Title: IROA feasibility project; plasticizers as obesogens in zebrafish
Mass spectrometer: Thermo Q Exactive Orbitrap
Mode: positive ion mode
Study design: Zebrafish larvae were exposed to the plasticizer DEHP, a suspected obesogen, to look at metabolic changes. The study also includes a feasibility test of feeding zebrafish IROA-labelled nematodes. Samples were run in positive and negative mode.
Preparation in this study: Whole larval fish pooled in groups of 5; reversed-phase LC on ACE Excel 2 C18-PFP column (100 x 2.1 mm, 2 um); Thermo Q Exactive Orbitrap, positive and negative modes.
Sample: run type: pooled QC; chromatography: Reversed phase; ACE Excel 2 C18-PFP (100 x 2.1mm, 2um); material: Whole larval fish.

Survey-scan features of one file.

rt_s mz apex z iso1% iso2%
240 141.052 9.2e5 1 5 -
240 119.070 2.1e5 1 4 -
240 120.039 1.7e5 - - -
241 262.038 3.1e5 1 11 4
243 153.052 2.2e5 1 6 -
248 99.044 2.2e5 - - -
252 151.096 1.4e5 1 7 -
252 173.078 3.4e5 1 7 -
252 98.984 3.0e5 - - -
257 145.049 2.4e5 1 7 -
266 203.139 2.4e5 1 9 -
267 159.969 1.3e6 - - -
271 177.102 3.8e5 - - -
276 124.526 2.3e5 - - -
276 87.044 1.7e5 - - -
277 115.039 6.8e5 - - -
277 155.031 2.2e5 1 6 -
285 204.107 1.8e5 - - -
286 226.104 4.3e5 1 9 -
289 139.982 1.0e6 - - -
290 128.019 4.0e5 - - -
293 84.960 8.2e5 - - -
293 102.970 5.3e5 - - -
293 148.976 3.1e5 - - -
293 122.058 8.7e5 1 7 -
295 175.048 6.4e5 1 8 -
296 89.035 1.5e5 - - -
301 160.096 1.4e5 - - -
304 143.997 1.3e6 - - -
308 83.022 4.0e5 - - -
310 164.074 1.4e5 1 7 -
315 116.966 1.7e5 - - -
315 153.066 6.6e5 - - -
316 175.048 1.2e6 1 8 -
316 189.123 3.1e5 1 10 -
316 191.022 1.5e5 - - -
317 120.981 1.7e5 - - -
328 184.060 2.0e5 - - -
336 184.986 2.4e5 1 6 -
336 152.071 4.2e5 - - -
343 182.985 1.3e6 - - -
343 102.034 5.2e5 - - -
346 169.097 2.6e5 1 5 -
347 151.035 1.5e5 - - -
351 247.128 3.1e5 1 10 -
353 129.044 6.2e5 - - -
353 248.148 2.1e5 1 12 -
354 117.536 1.8e5 - - -
354 120.039 1.4e5 - - -
358 257.112 1.5e5 1 12 -
360 189.123 4.4e5 1 9 -
361 200.128 1.6e5 1 10 -
361 158.003 1.9e5 - - -
361 176.972 1.4e5 - - -
361 127.050 1.5e5 1 7 -
361 202.179 1.9e5 1 12 -
363 90.055 5.3e5 - - -
365 125.071 1.9e5 1 7 -
365 217.154 1.8e5 1 9 -
365 269.087 3.7e5 1 10 -
365 291.069 1.5e5 1 12 -
365 116.546 1.4e5 - - -
365 137.045 8.1e5 1 5 -
366 223.104 1.6e5 1 10 -
368 248.148 2.0e5 1 12 -
368 144.102 1.8e5 1 8 -
368 171.112 3.6e5 1 9 -
368 170.081 1.7e5 1 8 -
369 251.105 1.5e5 1 14 -
370 143.534 1.5e5 - - -
370 171.065 2.5e5 1 10 -
370 125.060 2.3e5 1 9 -
370 183.063 1.5e5 1 7 -
371 162.998 6.0e5 - - -
371 183.051 5.5e5 1 6 -
373 122.547 1.8e5 - - -
373 241.155 6.5e5 - - -
373 166.026 2.6e5 - - -
373 180.101 2.0e5 - - -
374 84.064 2.3e5 - - -
374 143.040 1.6e5 - - -
375 70.013 9.6e5 - - -
375 77.038 4.9e5 1 7 -
375 194.089 4.8e5 - - -
375 91.054 4.0e5 - - -
375 210.051 2.9e5 - - -
375 204.042 2.8e5 - - -
375 79.054 2.5e5 - - -
375 155.080 2.4e5 - - -
375 171.102 1.3e6 - - -
375 107.049 6.8e5 1 6 -
375 211.057 5.9e5 - - -
375 165.864 3.9e5 - - -
375 171.064 3.3e5 - - -
375 121.078 2.0e5 - - -
375 109.075 1.9e5 - - -
375 148.076 1.4e5 - - -
375 104.062 2.3e5 - - -
375 166.307 2.2e5 - - -
375 125.098 1.9e5 - - -
